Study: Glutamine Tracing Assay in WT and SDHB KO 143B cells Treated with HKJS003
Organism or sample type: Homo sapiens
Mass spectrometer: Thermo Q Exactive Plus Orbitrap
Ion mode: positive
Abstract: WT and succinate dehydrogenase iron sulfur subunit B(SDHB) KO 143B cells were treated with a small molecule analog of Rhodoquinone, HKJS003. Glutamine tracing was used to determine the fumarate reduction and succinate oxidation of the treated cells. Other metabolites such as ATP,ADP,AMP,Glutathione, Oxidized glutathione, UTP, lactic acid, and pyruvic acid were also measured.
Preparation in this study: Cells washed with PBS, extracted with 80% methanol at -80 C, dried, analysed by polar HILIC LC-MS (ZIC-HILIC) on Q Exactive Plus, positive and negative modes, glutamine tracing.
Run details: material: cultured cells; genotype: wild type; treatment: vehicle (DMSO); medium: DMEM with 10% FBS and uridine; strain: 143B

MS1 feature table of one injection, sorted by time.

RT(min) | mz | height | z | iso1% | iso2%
9.94 | 532.965 | 5.6e4 | - | - | -
9.94 | 567.970 | 5.2e4 | - | - | -
9.94 | 761.221 | 5.0e4 | - | - | -
9.94 | 560.471 | 4.2e4 | - | - | -
9.94 | 131.082 | 4.0e4 | - | - | -
9.94 | 212.106 | 4.0e4 | - | - | -
9.94 | 292.982 | 3.8e4 | - | - | -
9.94 | 99.100 | 3.5e4 | - | - | -
9.94 | 283.227 | 3.5e4 | - | - | -
9.97 | 88.040 | 1.2e5 | - | - | -
9.97 | 190.108 | 8.4e4 | - | - | -
9.97 | 187.013 | 6.8e4 | - | - | -
9.97 | 665.040 | 5.7e4 | - | - | -
9.97 | 141.066 | 5.0e4 | - | - | -
9.97 | 196.170 | 3.7e4 | - | - | -
9.97 | 166.046 | 3.5e4 | - | - | -
9.99 | 186.016 | 3.7e5 | - | - | -
9.99 | 589.045 | 3.3e5 | 1 | 17 | -
9.99 | 193.134 | 6.4e4 | - | - | -
9.99 | 176.038 | 6.0e4 | - | - | -
9.99 | 111.081 | 4.2e4 | - | - | -
9.99 | 126.078 | 4.0e4 | - | - | -
10.02 | 612.120 | 3.7e5 | 1 | 25 | -
10.02 | 205.155 | 1.9e5 | - | - | -
10.02 | 450.067 | 1.9e5 | - | - | -
10.02 | 97.029 | 1.5e5 | - | - | -
10.02 | 567.063 | 1.5e5 | - | - | -
10.02 | 426.991 | 1.3e5 | - | - | -
10.02 | 611.027 | 8.9e4 | - | - | -
10.02 | 222.116 | 7.7e4 | - | - | -
10.02 | 134.045 | 6.3e4 | - | - | -
10.02 | 214.099 | 5.9e4 | - | - | -
10.02 | 185.184 | 5.3e4 | - | - | -
10.04 | 119.086 | 7.4e4 | - | - | -
10.04 | 91.054 | 7.1e4 | - | - | -
10.04 | 319.114 | 4.1e4 | - | - | -
10.06 | 191.066 | 2.4e5 | - | - | -
10.06 | 192.063 | 6.6e4 | - | - | -
10.06 | 236.165 | 4.6e4 | - | - | -
10.06 | 205.086 | 4.1e4 | - | - | -
